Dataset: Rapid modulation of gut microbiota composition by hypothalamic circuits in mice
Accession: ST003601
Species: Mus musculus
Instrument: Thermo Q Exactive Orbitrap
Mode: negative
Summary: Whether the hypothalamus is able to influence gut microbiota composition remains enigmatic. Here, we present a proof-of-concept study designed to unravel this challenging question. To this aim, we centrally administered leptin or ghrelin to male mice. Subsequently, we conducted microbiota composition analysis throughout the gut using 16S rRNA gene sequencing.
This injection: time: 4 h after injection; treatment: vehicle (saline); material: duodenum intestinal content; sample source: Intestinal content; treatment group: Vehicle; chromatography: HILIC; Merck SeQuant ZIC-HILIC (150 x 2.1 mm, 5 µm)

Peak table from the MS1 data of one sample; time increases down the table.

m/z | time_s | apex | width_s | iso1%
336.1486 | 175 | 2.6e5 | 13 | -
289.0385 | 175 | 2.6e5 | 13 | -
254.0492 | 175 | 2.1e5 | 16 | -
509.2750 | 175 | 2.1e5 | 13 | -
91.0292 | 175 | 1.6e5 | 23 | -
335.0231 | 175 | 1.6e5 | 16 | -
429.2130 | 175 | 1.3e5 | 16 | -
320.1175 | 175 | 1.1e5 | 13 | -
544.2022 | 175 | 1.1e5 | 13 | -
429.1769 | 175 | 8.8e4 | 20 | -
351.0181 | 175 | 8.6e4 | 13 | -
487.2372 | 175 | 7.7e4 | 16 | -
661.3606 | 175 | 7.3e4 | 13 | -
137.9765 | 175 | 7.2e4 | 26 | -
136.9714 | 175 | 6.0e4 | 46 | -
89.0027 | 175 | 5.2e4 | 26 | -
245.0124 | 178 | 8.6e5 | 16 | 9
159.0309 | 178 | 8.6e5 | 13 | -
278.1066 | 178 | 4.5e5 | 16 | -
294.0941 | 178 | 4.1e5 | 10 | -
182.9821 | 178 | 4.0e5 | 52 | -
267.0750 | 178 | 3.6e5 | 13 | -
183.0062 | 178 | 2.8e5 | 19 | -
146.0470 | 178 | 2.1e5 | 16 | -
228.9826 | 178 | 1.8e5 | 59 | -
110.9593 | 178 | 1.8e5 | 13 | -
479.1921 | 178 | 1.6e5 | 23 | -
387.1665 | 178 | 7.8e4 | 23 | -
441.1765 | 178 | 6.3e4 | 16 | -
509.1598 | 178 | 6.3e4 | 19 | -
163.0261 | 178 | 5.4e4 | 26 | -
193.0360 | 181 | 5.6e5 | 13 | -
133.9930 | 181 | 5.1e5 | 16 | -
719.3233 | 181 | 4.0e5 | 13 | -
147.0310 | 181 | 3.1e5 | 13 | -
505.2068 | 181 | 1.6e5 | 16 | -
172.0626 | 181 | 6.7e4 | 19 | -
197.9906 | 181 | 6.6e4 | 13 | -
219.9925 | 181 | 5.2e4 | 16 | -
146.0371 | 181 | 3.6e4 | 26 | -
